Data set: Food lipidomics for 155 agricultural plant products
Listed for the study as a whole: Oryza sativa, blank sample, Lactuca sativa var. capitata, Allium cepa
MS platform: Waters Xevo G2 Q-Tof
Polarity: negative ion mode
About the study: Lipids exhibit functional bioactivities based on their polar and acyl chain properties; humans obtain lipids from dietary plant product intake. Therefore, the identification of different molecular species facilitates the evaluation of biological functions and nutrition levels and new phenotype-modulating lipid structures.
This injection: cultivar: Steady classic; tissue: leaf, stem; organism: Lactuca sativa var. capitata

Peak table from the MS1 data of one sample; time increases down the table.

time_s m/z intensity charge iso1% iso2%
637 669.453 6.4e2 - - -
638 694.459 6.6e2 - - -
638 377.281 2.0e2 - - -
638 696.468 7.0e2 - - -
638 674.478 1.9e2 - - -
639 148.051 3.0e2 - - -
639 951.509 2.1e2 - - -
639 698.480 1.9e2 - - -
640 320.725 2.1e2 - - -
640 187.943 1.8e2 - - -
640 699.492 1.5e2 - - -
640 697.478 6.5e2 - - -
640 937.544 3.9e2 - - -
640 136.048 1.8e2 - - -
640 324.717 1.7e2 - - -
641 148.054 1.8e2 - - -
641 130.043 1.7e2 - - -
641 669.459 5.5e2 - - -
641 937.524 2.9e2 - - -
641 320.716 2.6e2 - - -
642 754.419 1.7e2 - - -
642 144.887 4.0e2 - - -
642 769.440 3.1e2 - - -
643 938.551 3.0e2 - - -
643 780.446 1.9e2 - - -
643 670.449 3.1e2 - - -
643 791.421 1.7e2 - - -
644 756.439 2.8e2 - - -
644 698.486 2.0e2 - - -
644 320.720 4.2e2 - - -
644 124.053 2.2e2 - - -
644 195.810 1.6e2 - - -
645 182.839 2.1e2 - - -
645 734.472 1.5e2 - - -
646 691.448 1.9e2 - - -
646 146.968 2.7e2 - - -
646 137.026 1.7e2 - - -
646 144.886 2.2e2 - - -
646 952.512 1.6e2 - - -
647 673.449 1.8e2 - - -
647 696.463 5.4e2 - - -
647 791.416 2.2e2 - - -
647 696.473 6.4e2 - - -
647 106.045 3.0e2 - - -
647 148.050 2.6e2 - - -
647 123.056 1.7e2 - - -
648 150.068 2.3e2 - - -
648 182.837 2.2e2 - - -
648 324.710 2.0e2 - - -
648 669.443 5.8e2 - - -
648 938.530 2.8e2 - - -
648 692.440 2.5e2 - - -
648 753.421 1.8e2 - - -
648 778.444 1.6e2 - - -
648 939.545 1.5e2 - - -
649 697.486 5.4e2 - - -
649 669.456 5.4e2 - - -
649 758.468 3.5e2 - - -
649 123.053 1.5e2 - - -
650 320.718 3.7e2 - - -
650 124.053 1.8e2 - - -
651 937.520 2.6e2 - - -
651 142.881 2.3e2 - - -
651 146.878 1.7e2 - - -
651 106.040 1.8e2 - - -
651 696.465 6.4e2 - - -
651 756.446 3.0e2 - - -
651 734.454 2.8e2 - - -
651 769.414 1.6e2 - - -
651 670.452 3.5e2 - - -
652 322.708 2.3e2 - - -
652 137.006 1.8e2 - - -
652 148.049 1.6e2 - - -
652 144.881 4.7e2 - - -
652 697.488 4.5e2 - - -
652 127.053 3.9e2 - - -
652 778.428 1.6e2 - - -
654 753.427 2.0e2 - - -
654 696.472 6.4e2 - - -
655 182.841 1.7e2 - - -
655 697.477 5.2e2 - - -
655 758.451 2.1e2 - - -
655 320.717 4.4e2 - - -
655 195.811 2.7e2 - - -
656 130.038 2.3e2 - - -
656 144.883 3.6e2 - - -
656 127.052 1.6e2 - - -
657 142.881 1.9e2 - - -
657 938.543 3.0e2 - - -
657 122.038 1.8e2 - - -
657 197.805 1.8e2 - - -
658 756.453 2.9e2 - - -
658 181.938 2.1e2 - - -
658 673.479 2.6e2 - - -
658 146.961 3.3e2 - - -
659 670.455 5.5e2 - - -
659 123.055 2.9e2 - - -
659 729.440 1.5e2 - - -
659 694.451 4.1e2 - - -
659 322.714 2.8e2 - - -
659 120.057 2.0e2 - - -
659 320.717 2.1e2 - - -
659 106.043 3.0e2 - - -
660 107.023 2.8e2 - - -
660 146.967 2.0e2 - - -
660 756.440 2.7e2 - - -
660 158.977 1.9e2 - - -
661 698.492 1.7e2 - - -
661 939.516 1.9e2 - - -
661 322.719 2.4e2 - - -
661 279.918 2.2e2 - - -
661 219.850 1.8e2 - - -
661 146.880 1.6e2 - - -
661 110.045 1.6e2 - - -
662 672.474 6.3e2 - - -
662 187.941 2.3e2 - - -
662 669.449 6.7e2 - - -
662 691.436 3.4e2 - - -
662 124.055 1.6e2 - - -
662 691.447 4.6e2 - - -
663 780.448 1.8e2 - - -
664 697.482 4.7e2 1 59 -
664 142.881 2.8e2 - - -
664 203.941 1.6e2 - - -
664 169.880 2.3e2 - - -
664 769.437 2.6e2 - - -
664 130.039 2.4e2 - - -
664 124.049 2.2e2 - - -
664 673.473 2.0e2 - - -
665 144.878 2.4e2 - - -
665 123.056 3.5e2 - - -
665 791.433 2.7e2 - - -
665 137.036 1.9e2 - - -
666 146.967 2.7e2 - - -
666 698.477 2.4e2 - - -
666 939.551 1.8e2 - - -
666 130.042 2.2e2 - - -
666 753.417 1.6e2 - - -
666 182.835 2.4e2 - - -
666 807.463 1.6e2 - - -
667 124.052 2.9e2 - - -
667 673.478 2.4e2 - - -
667 670.456 2.3e2 - - -
667 937.542 2.3e2 - - -
667 158.977 2.0e2 - - -
667 144.879 4.2e2 - - -
667 219.844 2.3e2 - - -
668 758.465 1.8e2 - - -
668 734.469 3.4e2 - - -
668 791.412 2.5e2 - - -
668 485.294 2.1e2 - - -
668 318.715 2.8e2 - - -
668 938.523 1.8e2 - - -
669 691.432 2.5e2 - - -
669 778.470 1.9e2 - - -
669 126.058 1.5e2 - - -
669 672.491 2.9e2 - - -
669 951.507 2.1e2 - - -
669 758.452 2.0e2 - - -
669 952.538 1.6e2 - - -
670 127.049 2.1e2 - - -
670 791.423 1.7e2 1 59 -
671 672.467 5.8e2 - - -
671 756.442 3.0e2 - - -
671 195.811 1.7e2 - - -
671 130.041 1.6e2 - - -
672 669.452 6.1e2 - - -
672 197.808 3.5e2 - - -
672 182.836 1.8e2 - - -
672 697.474 6.0e2 - - -
672 691.429 3.7e2 - - -
672 320.719 2.6e2 - - -
672 139.010 2.3e2 - - -
672 734.478 2.2e2 - - -
672 769.447 1.7e2 - - -
673 322.715 4.1e2 - - -
673 106.044 2.0e2 - - -
673 754.438 2.1e2 - - -
673 127.052 1.8e2 - - -
674 937.522 3.3e2 - - -
674 673.477 1.8e2 - - -
674 669.448 3.9e2 - - -
674 142.883 3.1e2 - - -
674 144.885 3.0e2 - - -
675 187.944 2.1e2 - - -
675 698.486 2.5e2 - - -
675 320.720 2.7e2 - - -
675 139.009 2.0e2 - - -
676 669.456 6.9e2 - - -
676 691.444 3.2e2 - - -
676 142.889 2.7e2 - - -
676 199.805 2.1e2 - - -
676 106.042 1.7e2 - - -
676 197.815 2.8e2 - - -
676 729.420 2.2e2 - - -
676 148.049 2.0e2 - - -
676 694.457 4.1e2 - - -
676 142.880 3.0e2 - - -
676 938.551 1.8e2 - - -
677 144.881 3.4e2 - - -
677 756.439 3.4e2 - - -
677 732.447 2.3e2 - - -
677 120.052 2.4e2 - - -
677 734.451 2.0e2 - - -
678 937.542 3.0e2 - - -
678 673.484 3.0e2 - - -
678 758.462 2.1e2 - - -
678 793.438 2.0e2 - - -
679 146.966 3.4e2 - - -
679 195.814 2.5e2 - - -
679 767.425 2.2e2 - - -
679 791.424 2.1e2 - - -
679 322.718 2.7e2 - - -
679 139.005 2.1e2 - - -
680 320.715 3.8e2 - - -
680 734.467 2.4e2 - - -
680 751.397 2.2e2 - - -
680 697.481 4.5e2 - - -
680 758.448 3.6e2 - - -
680 791.430 1.8e2 - - -
680 813.384 1.8e2 - - -
681 142.888 2.9e2 - - -
681 673.476 2.2e2 - - -
681 669.446 6.6e2 - - -
681 699.496 4.6e2 - - -
681 127.048 1.7e2 - - -
681 951.497 1.5e2 - - -
682 109.036 6.7e2 - - -
682 123.058 1.6e2 - - -
682 937.540 2.3e2 - - -
682 144.879 3.2e2 - - -
682 226.899 2.1e2 - - -
682 669.457 5.9e2 - - -
682 739.470 1.9e2 - - -
683 694.447 3.7e2 - - -
683 691.447 1.9e2 - - -
683 322.719 3.8e2 - - -
684 123.060 2.3e2 - - -
684 148.056 2.1e2 - - -
684 120.056 1.9e2 - - -
684 142.882 2.5e2 - - -
685 691.432 2.1e2 - - -
685 754.422 2.1e2 - - -
685 769.437 1.9e2 - - -
685 127.053 1.5e2 - - -
685 696.472 6.6e2 - - -
685 187.945 2.1e2 - - -
686 793.425 2.0e2 - - -
686 696.463 6.7e2 - - -
686 322.718 2.4e2 - - -
686 106.039 2.3e2 - - -
686 144.885 2.3e2 - - -
687 698.486 2.1e2 - - -
687 951.521 1.8e2 - - -
687 937.535 4.0e2 - - -
687 769.452 1.6e2 - - -
687 739.456 2.3e2 - - -
688 673.479 4.9e2 - - -
688 937.554 3.4e2 - - -
688 144.879 2.6e2 - - -
688 731.418 1.9e2 - - -
689 757.460 2.6e2 - - -
689 324.715 2.0e2 - - -
689 157.930 1.5e2 - - -
689 691.435 3.8e2 - - -
689 694.458 4.6e2 - - -
689 734.458 4.1e2 - - -
689 195.813 2.4e2 - - -
690 673.472 3.9e2 - - -
690 320.713 2.6e2 - - -
690 791.429 2.1e2 - - -
691 122.035 1.7e2 - - -
692 146.966 4.5e2 - - -
692 322.714 2.2e2 - - -
692 226.898 1.9e2 - - -
692 231.935 1.8e2 - - -
692 123.056 4.2e2 - - -
692 756.452 3.5e2 - - -
693 951.504 2.5e2 - - -
693 696.463 5.1e2 - - -
693 144.879 3.7e2 - - -
693 763.447 2.4e2 - - -
693 144.882 4.1e2 - - -
693 142.882 3.9e2 - - -
693 136.052 3.0e2 - - -
693 322.722 2.6e2 - - -
693 127.054 2.2e2 - - -
694 769.440 2.7e2 - - -
694 148.050 1.6e2 - - -
694 699.510 1.8e2 - - -
694 324.720 1.7e2 - - -
694 729.418 1.7e2 - - -
695 697.479 4.5e2 - - -
695 793.427 1.7e2 - - -
695 124.050 2.0e2 - - -
695 106.042 1.9e2 - - -
695 734.468 2.6e2 - - -
696 669.455 6.2e2 - - -
696 756.447 2.3e2 - - -
696 146.963 2.1e2 - - -
696 139.010 1.6e2 - - -
697 137.012 2.5e2 - - -
697 937.536 2.2e2 - - -
697 120.056 2.2e2 - - -
697 673.479 3.1e2 - - -
697 698.489 2.0e2 - - -
697 107.028 1.6e2 - - -
698 138.024 2.9e2 - - -
698 691.445 1.9e2 - - -
699 187.944 2.3e2 - - -
700 123.055 5.6e2 - - -
700 197.809 2.8e2 - - -
700 937.539 2.2e2 - - -
700 670.460 3.4e2 - - -
700 673.489 3.1e2 - - -
700 146.964 2.0e2 - - -
700 144.879 1.9e2 - - -
701 320.715 2.6e2 - - -
701 124.060 2.5e2 - - -
701 195.810 1.8e2 - - -
701 322.715 3.6e2 - - -
701 134.033 2.4e2 - - -
702 669.447 6.4e2 - - -
702 485.287 2.6e2 - - -
702 729.424 2.0e2 - - -
702 127.050 2.7e2 - - -
702 672.476 6.1e2 - - -
703 139.007 2.7e2 - - -
703 110.036 2.0e2 - - -
703 106.039 4.8e2 - - -
703 758.478 1.9e2 - - -
703 107.026 1.8e2 - - -
704 672.462 5.4e2 - - -
704 937.541 4.2e2 - - -
704 110.039 1.7e2 - - -
705 939.543 3.3e2 - - -
706 144.880 4.9e2 - - -
706 734.460 2.0e2 - - -
706 692.458 2.2e2 - - -
706 138.022 2.1e2 - - -
706 146.967 2.1e2 - - -
706 226.897 1.9e2 - - -
707 144.883 5.0e2 - - -
707 670.461 3.6e2 - - -
707 937.537 3.6e2 - - -
707 127.052 1.7e2 - - -
707 698.497 2.4e2 - - -
707 142.885 1.7e2 - - -
707 318.715 1.5e2 - - -
708 694.451 5.4e2 - - -
708 168.988 1.9e2 - - -
708 756.451 4.4e2 1 63 -
708 673.482 2.6e2 - - -
708 124.051 2.1e2 - - -
708 673.473 2.2e2 - - -
708 146.964 2.1e2 - - -
708 146.881 2.0e2 - - -
708 324.718 1.6e2 - - -
709 148.052 2.3e2 - - -
709 485.301 1.6e2 - - -
709 322.720 3.7e2 - - -
709 670.444 3.0e2 - - -
709 139.007 2.6e2 - - -
709 199.808 1.6e2 - - -
709 123.053 1.5e2 - - -
710 697.481 4.2e2 - - -
711 142.882 2.8e2 - - -
711 758.455 2.0e2 - - -
712 939.556 1.8e2 - - -
712 109.045 5.2e2 - - -
712 938.534 2.1e2 - - -
712 219.846 1.5e2 - - -
713 694.450 4.3e2 - - -
713 322.715 2.7e2 - - -
713 134.037 1.6e2 - - -
713 123.055 2.9e2 - - -
713 320.716 2.3e2 - - -
713 100.931 2.2e2 - - -
713 150.066 2.0e2 - - -
713 794.433 2.0e2 - - -
714 756.439 3.1e2 - - -
714 124.055 1.8e2 - - -
714 697.491 5.7e2 - - -
714 691.451 1.5e2 - - -
714 187.944 1.9e2 - - -
714 322.710 3.1e2 - - -
714 142.888 2.0e2 - - -
714 107.025 2.0e2 - - -
715 758.463 3.0e2 - - -
715 130.041 1.8e2 - - -
715 158.980 1.6e2 - - -
715 763.458 4.9e2 - - -
715 691.436 5.5e2 - - -
715 146.967 2.8e2 - - -
715 951.508 2.7e2 - - -
715 136.053 2.4e2 - - -
715 732.432 1.6e2 - - -
716 697.484 5.3e2 - - -
716 322.718 3.0e2 - - -
717 195.814 1.9e2 - - -
